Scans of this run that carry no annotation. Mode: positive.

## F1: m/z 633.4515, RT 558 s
++++, above 50% of base peak | 117.090; 108.084
+++, 20-50% | 273.192; 233.174; 175.131; 166.129; 137.106; 115.074; 99.080; 87.042

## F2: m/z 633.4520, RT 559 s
++++, above 50% of base peak | 175.133; 137.105; 117.089; 108.084
+++, 20-50% | 389.248; 233.175; 215.147; 195.804; 157.121; 115.074

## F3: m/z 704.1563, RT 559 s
++++, above 50% of base peak | 701.797; 648.439; 648.105; 233.174; 175.132; 117.089; 99.080
+++, 20-50% | 648.772; 157.123; 108.085

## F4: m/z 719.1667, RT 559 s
++++, above 50% of base peak | 663.117; 662.784; 233.171
+++, 20-50% | 663.790; 663.450; 253.158; 175.135; 117.090; 108.085; 99.076

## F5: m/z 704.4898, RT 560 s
++++, above 50% of base peak | 648.437; 648.106; 117.089
+++, 20-50% | 701.794; 649.117; 648.781; 233.174; 175.132; 115.071; 99.078

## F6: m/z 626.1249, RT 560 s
++++, above 50% of base peak | 623.031
+++, 20-50% | 624.033
++, 5-20% | 622.029; 541.007; 175.133; 137.106; 117.090; 108.084; 99.078; 87.042

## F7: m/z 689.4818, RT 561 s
++++, above 50% of base peak | 175.129; 157.125; 117.088; 108.084
+++, 20-50% | 687.789; 687.123; 301.197; 267.175; 115.076; 99.079

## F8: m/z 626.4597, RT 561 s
++++, above 50% of base peak | 623.032
+++, 20-50% | 624.033; 117.089; 108.084
++, 5-20% | 541.007; 233.174; 175.133; 166.127; 157.123; 137.106

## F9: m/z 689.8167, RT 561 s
++++, above 50% of base peak | 687.458; 233.173; 175.133; 117.088
+++, 20-50% | 687.121; 137.107; 115.073; 108.082; 101.095; 81.028

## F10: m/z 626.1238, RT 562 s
++++, above 50% of base peak | 623.032
+++, 20-50% | 624.037
++, 5-20% | 622.028; 541.013; 175.132; 166.127; 137.106; 117.089; 108.084; 99.078

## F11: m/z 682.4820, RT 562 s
++++, above 50% of base peak | 273.190; 233.173; 206.140; 175.132; 157.119; 137.109; 117.087; 108.084; 99.079; 81.028

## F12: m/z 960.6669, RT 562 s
++++, above 50% of base peak | 960.669
++, 5-20% | 958.689
+, below 5% | 958.191; 795.535; 737.509; 505.340; 447.296; 137.108; 117.090; 115.072

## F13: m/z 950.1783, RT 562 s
++++, above 50% of base peak | 563.379; 331.228; 302.207; 273.186; 117.089
+++, 20-50% | 795.544; 447.295; 389.262; 244.166; 186.122

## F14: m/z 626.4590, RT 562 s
++++, above 50% of base peak | 623.034
+++, 20-50% | 624.031; 175.133; 117.089; 108.083
++, 5-20% | 233.174; 166.127; 137.108; 115.074; 87.043

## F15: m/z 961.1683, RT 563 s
++++, above 50% of base peak | 961.171
++, 5-20% | 959.659; 958.690
+, below 5% | 959.187; 958.192; 621.416; 447.294; 233.174; 175.133; 117.088

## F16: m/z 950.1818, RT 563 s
++++, above 50% of base peak | 853.590; 795.545; 737.504; 679.463; 563.375; 447.295; 331.229; 302.210; 273.185; 117.088

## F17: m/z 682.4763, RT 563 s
++++, above 50% of base peak | 175.130; 137.105; 117.089; 108.084
+++, 20-50% | 233.176; 215.160; 215.145; 195.149; 166.128; 101.094

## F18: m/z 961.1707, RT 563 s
++++, above 50% of base peak | 961.171
++, 5-20% | 959.664
+, below 5% | 959.190; 958.693; 958.190; 795.553; 737.500; 679.454; 563.372; 447.290

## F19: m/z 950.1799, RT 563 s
++++, above 50% of base peak | 853.591; 679.457; 621.417; 563.373; 505.338; 302.203; 273.186; 244.163; 175.132; 117.089

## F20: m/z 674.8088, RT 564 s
++++, above 50% of base peak | 175.130; 117.089; 115.073; 108.083; 99.078
+++, 20-50% | 672.792; 672.454; 247.830; 157.121; 137.105

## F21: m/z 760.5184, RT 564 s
++++, above 50% of base peak | 760.512
++, 5-20% | 758.520; 711.489; 706.474; 267.833; 264.179; 175.128; 137.105; 117.087; 99.078

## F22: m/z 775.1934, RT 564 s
++++, above 50% of base peak | 775.189
++, 5-20% | 773.539; 773.211; 302.707; 233.176; 175.132; 166.126; 157.121; 133.090; 117.089

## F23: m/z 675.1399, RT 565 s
++++, above 50% of base peak | 175.132; 117.089; 108.084
+++, 20-50% | 672.445; 672.112; 247.828; 233.173; 137.105; 115.074; 99.078

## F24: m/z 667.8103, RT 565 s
++++, above 50% of base peak | 117.088
+++, 20-50% | 563.385; 447.296; 175.131; 166.127; 157.121; 137.107; 130.094; 108.086; 81.028

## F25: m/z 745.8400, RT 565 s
++++, above 50% of base peak | 745.838
++, 5-20% | 744.176; 743.901; 447.294; 445.272; 195.150; 175.130; 137.108; 117.089; 99.078

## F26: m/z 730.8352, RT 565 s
++++, above 50% of base peak | 730.831
+++, 20-50% | 727.155; 726.824
++, 5-20% | 727.499; 301.203; 291.208; 233.172; 175.132; 166.127; 117.086

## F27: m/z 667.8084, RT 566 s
++++, above 50% of base peak | 233.174; 175.133; 166.125; 117.089; 108.084; 99.079
+++, 20-50% | 447.293; 215.149; 195.148; 87.041

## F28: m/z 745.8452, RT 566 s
++++, above 50% of base peak | 745.838
++, 5-20% | 744.179; 743.844; 175.134; 117.090
+, below 5% | 447.292; 419.266; 233.175; 166.127; 157.124

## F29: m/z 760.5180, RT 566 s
++++, above 50% of base peak | 760.514
++, 5-20% | 758.543; 117.088; 108.082
+, below 5% | 758.855; 706.459; 233.172; 195.809; 161.120; 87.042

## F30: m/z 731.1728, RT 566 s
++++, above 50% of base peak | 731.164
+++, 20-50% | 117.090; 108.085
++, 5-20% | 727.498; 727.143; 682.127; 389.270; 175.129; 166.125; 87.042

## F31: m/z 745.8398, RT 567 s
++++, above 50% of base peak | 745.837
++, 5-20% | 744.185; 233.176; 195.150; 175.133; 117.089; 108.082; 99.077
+, below 5% | 697.137; 87.042

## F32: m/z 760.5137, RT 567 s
++++, above 50% of base peak | 760.511
++, 5-20% | 758.860; 233.179; 117.088
+, below 5% | 758.527; 757.525; 621.405; 533.319; 447.291; 108.084

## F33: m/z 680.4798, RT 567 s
++++, above 50% of base peak | 680.475; 244.166; 233.174; 215.151; 175.133; 157.123; 137.106; 117.087; 108.083; 87.041

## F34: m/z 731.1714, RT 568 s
++++, above 50% of base peak | 731.164
++, 5-20% | 729.168; 682.124; 233.175; 175.134; 117.089; 108.083; 101.094; 99.077; 87.042

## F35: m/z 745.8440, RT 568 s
++++, above 50% of base peak | 745.839
++, 5-20% | 744.193; 233.172; 195.147; 175.133; 157.123; 117.088; 99.079
+, below 5% | 137.106; 108.086

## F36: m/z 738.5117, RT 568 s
++++, above 50% of base peak | 682.460; 682.129
+++, 20-50% | 682.798; 233.172; 175.132; 117.090
++, 5-20% | 736.485; 683.461; 683.129; 115.074

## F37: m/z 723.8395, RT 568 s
++++, above 50% of base peak | 721.486; 721.144; 720.808; 667.797; 157.121; 117.089; 99.080
+++, 20-50% | 424.275; 233.172; 175.133

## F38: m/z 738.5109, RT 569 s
++++, above 50% of base peak | 683.131; 682.464; 682.128
+++, 20-50% | 735.487; 683.469; 682.794; 287.184; 175.133
++, 5-20% | 736.492; 736.156

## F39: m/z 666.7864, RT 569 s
++++, above 50% of base peak | 666.784; 175.132; 117.089; 108.083; 99.079
+++, 20-50% | 663.449; 233.174; 215.152; 195.147; 166.126

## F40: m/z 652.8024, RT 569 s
++++, above 50% of base peak | 649.447; 649.106; 233.172; 195.802; 175.130; 117.089; 115.074; 108.083; 99.079; 81.030

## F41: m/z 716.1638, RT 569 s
++++, above 50% of base peak | 716.153
+++, 20-50% | 117.088
++, 5-20% | 712.491; 371.240; 292.216; 233.174; 232.032; 175.136; 115.074; 101.075

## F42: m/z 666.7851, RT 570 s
++++, above 50% of base peak | 666.784; 175.131; 117.089; 108.084
+++, 20-50% | 447.296; 331.206; 273.186; 233.174; 166.128; 137.104

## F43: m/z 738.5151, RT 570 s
++++, above 50% of base peak | 682.466; 682.124
+++, 20-50% | 735.825; 683.132; 682.804; 175.132; 117.090; 115.073; 99.078
++, 5-20% | 735.490

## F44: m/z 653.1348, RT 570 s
++++, above 50% of base peak | 215.149; 186.123; 175.133; 166.126; 137.107; 117.089; 115.071; 108.084
+++, 20-50% | 273.188; 99.080

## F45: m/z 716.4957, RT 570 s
++++, above 50% of base peak | 716.489
++, 5-20% | 389.253; 215.143; 175.132; 137.103; 117.090; 115.073; 108.083; 99.077; 81.030

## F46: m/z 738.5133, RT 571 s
++++, above 50% of base peak | 682.805; 682.464; 682.127
+++, 20-50% | 735.486; 683.130; 175.131; 117.090; 115.073
++, 5-20% | 736.498; 735.831

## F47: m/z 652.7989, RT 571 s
++++, above 50% of base peak | 175.131; 117.089; 108.085
+++, 20-50% | 244.166; 233.174; 215.150; 186.125; 137.106; 99.079; 87.041

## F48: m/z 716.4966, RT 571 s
++++, above 50% of base peak | 716.488
++, 5-20% | 291.215; 273.193; 233.175; 195.150; 175.129; 137.107; 115.073; 108.084; 99.079

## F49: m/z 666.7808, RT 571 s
++++, above 50% of base peak | 666.784
+++, 20-50% | 233.172; 175.132; 166.126; 117.089; 108.085
++, 5-20% | 273.183; 137.103; 99.078; 87.042

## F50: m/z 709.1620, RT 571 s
++++, above 50% of base peak | 707.140; 706.806; 706.142; 175.131; 117.088
+++, 20-50% | 707.483; 706.478; 679.468; 459.290; 233.174

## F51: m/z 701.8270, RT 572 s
++++, above 50% of base peak | 698.146; 697.806; 682.468; 233.174; 175.136; 166.128; 117.087; 115.074; 108.082; 81.027

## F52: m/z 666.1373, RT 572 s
++++, above 50% of base peak | 505.333; 447.293; 215.146; 117.088; 108.084; 99.077
+++, 20-50% | 166.126; 157.122; 137.105; 115.076

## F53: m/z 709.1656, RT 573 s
++++, above 50% of base peak | 706.474; 706.141; 175.133; 117.088; 115.074; 99.078
+++, 20-50% | 706.805; 233.171; 157.121; 101.093

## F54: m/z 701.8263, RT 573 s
++++, above 50% of base peak | 682.466; 505.334; 233.176; 175.132; 166.127; 157.120; 143.107; 137.107; 117.090; 108.086

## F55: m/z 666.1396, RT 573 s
++++, above 50% of base peak | 447.300; 233.173; 175.132; 137.105; 117.090; 115.074; 99.078
+++, 20-50% | 663.113; 563.373; 108.084

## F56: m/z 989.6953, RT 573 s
++++, above 50% of base peak | 989.690
++, 5-20% | 987.211
+, below 5% | 987.708; 978.719; 909.630; 737.508; 677.432; 621.418; 447.295; 117.090

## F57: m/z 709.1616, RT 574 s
++++, above 50% of base peak | 706.809; 117.089
+++, 20-50% | 706.467; 525.348; 267.175; 233.174; 195.150; 175.132; 108.084; 99.078

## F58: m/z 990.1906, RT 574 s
++++, above 50% of base peak | 990.194
++, 5-20% | 987.721; 987.208
+, below 5% | 988.211; 853.596; 621.427; 487.319; 175.131; 118.094; 117.087

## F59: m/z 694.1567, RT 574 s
++++, above 50% of base peak | 692.134; 691.794; 691.467; 117.091
+++, 20-50% | 692.472; 175.134; 166.126; 137.105; 115.072; 108.088

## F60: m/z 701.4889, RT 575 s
++++, above 50% of base peak | 175.132; 137.107; 117.090; 108.083
+++, 20-50% | 697.808; 215.160; 186.125; 166.127; 157.119; 99.079

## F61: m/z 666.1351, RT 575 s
++++, above 50% of base peak | 666.139; 621.417; 563.374; 447.295; 233.176; 215.143; 157.122; 117.090; 108.083; 87.040

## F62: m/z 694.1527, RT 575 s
++++, above 50% of base peak | 692.462; 691.796; 691.460; 175.132; 115.074
+++, 20-50% | 692.137; 667.789; 622.424; 447.293; 117.087

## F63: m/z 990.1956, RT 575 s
++++, above 50% of base peak | 990.194
++, 5-20% | 988.681; 987.211
+, below 5% | 988.228; 987.866; 987.710; 911.641; 621.415; 563.401; 233.175

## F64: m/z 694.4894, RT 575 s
++++, above 50% of base peak | 692.133; 691.469; 233.172; 175.132; 117.090
+++, 20-50% | 691.792; 227.808; 157.122; 115.074; 108.084

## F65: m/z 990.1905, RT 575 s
++++, above 50% of base peak | 990.193
++, 5-20% | 988.683; 987.207
+, below 5% | 988.492; 988.216; 987.708; 835.540; 738.512; 505.331; 233.178

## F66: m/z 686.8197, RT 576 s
++++, above 50% of base peak | 683.135
+++, 20-50% | 683.467; 682.800; 667.788; 505.335; 175.129
++, 5-20% | 389.250; 233.170; 157.123; 117.091

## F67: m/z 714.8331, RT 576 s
++++, above 50% of base peak | 711.812; 711.480
+++, 20-50% | 709.470; 233.175; 175.133; 157.122; 117.089; 101.092; 99.078; 87.040

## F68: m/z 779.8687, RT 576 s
++++, above 50% of base peak | 779.865
++, 5-20% | 778.223; 777.875; 731.156; 730.838; 726.151; 667.468; 117.088; 115.073; 99.078

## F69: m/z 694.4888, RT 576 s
++++, above 50% of base peak | 692.131; 691.793; 691.463; 233.175; 175.133; 137.106; 117.088
+++, 20-50% | 692.952; 115.073; 99.078

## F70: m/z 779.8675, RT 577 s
++++, above 50% of base peak | 779.861
++, 5-20% | 778.212; 777.886; 157.122
+, below 5% | 777.513; 460.784; 311.208; 137.104; 115.074; 99.075

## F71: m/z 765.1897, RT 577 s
++++, above 50% of base peak | 765.188
++, 5-20% | 763.531; 763.201; 762.537; 761.180; 706.803; 233.172; 224.172; 215.147; 115.070

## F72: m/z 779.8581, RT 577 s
++++, above 50% of base peak | 779.862
++, 5-20% | 777.871; 175.136; 117.089
+, below 5% | 778.210; 667.464; 387.234; 286.178; 233.177; 157.124

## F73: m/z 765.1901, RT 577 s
++++, above 50% of base peak | 765.184
++, 5-20% | 763.530; 763.205; 762.517; 750.578; 716.479; 711.496; 244.164; 197.119; 117.089

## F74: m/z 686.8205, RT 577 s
++++, above 50% of base peak | 683.463; 683.137; 667.790
+++, 20-50% | 667.455; 389.253; 233.169; 215.151; 166.126; 117.090; 108.084

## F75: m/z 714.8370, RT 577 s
++++, above 50% of base peak | 714.836; 712.508; 711.806; 711.478; 711.141; 563.380; 389.248; 175.131; 166.123; 81.029

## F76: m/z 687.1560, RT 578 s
++++, above 50% of base peak | 685.445; 668.121; 447.292; 233.176; 215.148; 175.134; 166.127; 137.103; 117.089; 108.084

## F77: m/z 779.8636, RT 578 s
++++, above 50% of base peak | 779.862
++, 5-20% | 778.218; 777.871
+, below 5% | 738.507; 737.503; 731.174; 445.267; 233.172; 137.105; 117.088

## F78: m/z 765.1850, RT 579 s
++++, above 50% of base peak | 765.185
++, 5-20% | 763.528; 175.133
+, below 5% | 763.187; 762.525; 761.514; 716.151; 206.138; 191.025; 108.083

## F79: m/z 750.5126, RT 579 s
++++, above 50% of base peak | 750.511
+++, 20-50% | 746.843
++, 5-20% | 748.864; 746.508; 737.505; 701.816; 496.327; 175.131; 117.087; 99.076

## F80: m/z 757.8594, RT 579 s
++++, above 50% of base peak | 702.146; 701.814; 701.479
+++, 20-50% | 755.847; 755.171; 754.520; 702.478; 701.135; 117.088
++, 5-20% | 233.174

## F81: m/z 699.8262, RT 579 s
++++, above 50% of base peak | 697.496; 697.139; 233.176; 175.133; 166.128; 157.120; 137.107; 117.089; 108.083; 101.093

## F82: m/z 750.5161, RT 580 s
++++, above 50% of base peak | 750.509
++, 5-20% | 747.510; 746.505; 244.163; 175.130; 99.079
+, below 5% | 748.844; 748.030; 233.174; 115.073

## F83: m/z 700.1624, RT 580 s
++++, above 50% of base peak | 698.005; 697.491; 697.142; 505.337; 175.129; 137.108; 117.088; 115.073; 108.084; 99.080

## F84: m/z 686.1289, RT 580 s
++++, above 50% of base peak | 686.130
+++, 20-50% | 682.468; 233.176; 215.147; 117.090; 108.084
++, 5-20% | 684.478; 682.800; 195.151; 175.131

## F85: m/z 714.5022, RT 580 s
++++, above 50% of base peak | 711.474; 711.145; 710.811
+++, 20-50% | 714.495; 711.813; 679.451; 467.305; 175.131; 117.090; 108.084

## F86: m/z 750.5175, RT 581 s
++++, above 50% of base peak | 750.513
++, 5-20% | 748.518; 746.501; 215.141; 175.133; 166.127; 157.125; 117.091
+, below 5% | 748.858; 99.079

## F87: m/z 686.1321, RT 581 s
++++, above 50% of base peak | 686.127
+++, 20-50% | 682.457; 117.088; 108.083
++, 5-20% | 682.800; 447.296; 175.134; 166.126; 137.105; 87.042

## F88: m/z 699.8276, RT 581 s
++++, above 50% of base peak | 697.996; 697.486; 233.172; 117.089
+++, 20-50% | 175.132; 157.121; 115.074; 108.085; 99.078; 87.043

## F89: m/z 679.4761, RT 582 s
++++, above 50% of base peak | 677.458; 677.124; 676.782; 175.131; 117.089
+++, 20-50% | 496.330; 267.180; 247.831; 233.171; 115.074

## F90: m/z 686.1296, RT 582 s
++++, above 50% of base peak | 686.129
+++, 20-50% | 117.089; 108.084
++, 5-20% | 291.215; 267.175; 233.175; 186.123; 137.106; 115.074; 99.079

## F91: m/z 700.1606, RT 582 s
++++, above 50% of base peak | 698.002; 697.488; 157.125; 108.084
+++, 20-50% | 696.945; 506.348; 447.288; 438.287; 233.177; 195.147

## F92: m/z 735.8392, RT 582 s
++++, above 50% of base peak | 735.833
+++, 20-50% | 731.821
++, 5-20% | 732.502; 732.156; 409.275; 366.918; 329.199; 247.827; 175.134; 115.073

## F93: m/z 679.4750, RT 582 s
++++, above 50% of base peak | 677.460; 677.119; 117.089
+++, 20-50% | 677.787; 676.784; 437.278; 247.829; 247.158; 233.177; 175.132

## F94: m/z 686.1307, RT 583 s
++++, above 50% of base peak | 686.131
+++, 20-50% | 233.173; 117.088
++, 5-20% | 682.794; 682.450; 505.338; 215.147; 175.134; 115.073; 108.084

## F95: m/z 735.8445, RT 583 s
++++, above 50% of base peak | 175.131
+++, 20-50% | 733.522; 389.248; 312.232; 244.162; 233.173; 224.171; 159.129; 115.076; 87.042

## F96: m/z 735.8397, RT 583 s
++++, above 50% of base peak | 735.835
++, 5-20% | 732.512; 233.174; 179.119; 175.131; 157.118; 137.103; 117.089; 108.083; 99.077

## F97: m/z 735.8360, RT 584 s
++++, above 50% of base peak | 735.835
++, 5-20% | 733.853; 387.238; 373.244; 359.240; 331.216; 175.132; 117.089; 99.080; 81.028

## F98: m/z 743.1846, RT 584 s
++++, above 50% of base peak | 740.489; 687.135; 686.800
+++, 20-50% | 687.474; 686.472; 562.360; 175.133; 117.088; 101.096; 99.078

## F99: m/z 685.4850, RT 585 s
++++, above 50% of base peak | 682.129; 679.461; 195.149; 186.123; 175.130; 158.126; 137.105; 117.089; 108.083
+++, 20-50% | 157.123

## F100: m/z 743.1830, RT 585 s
++++, above 50% of base peak | 687.132; 686.797
+++, 20-50% | 741.513; 740.505; 740.149; 687.809; 687.470; 547.354; 117.088
++, 5-20% | 175.131
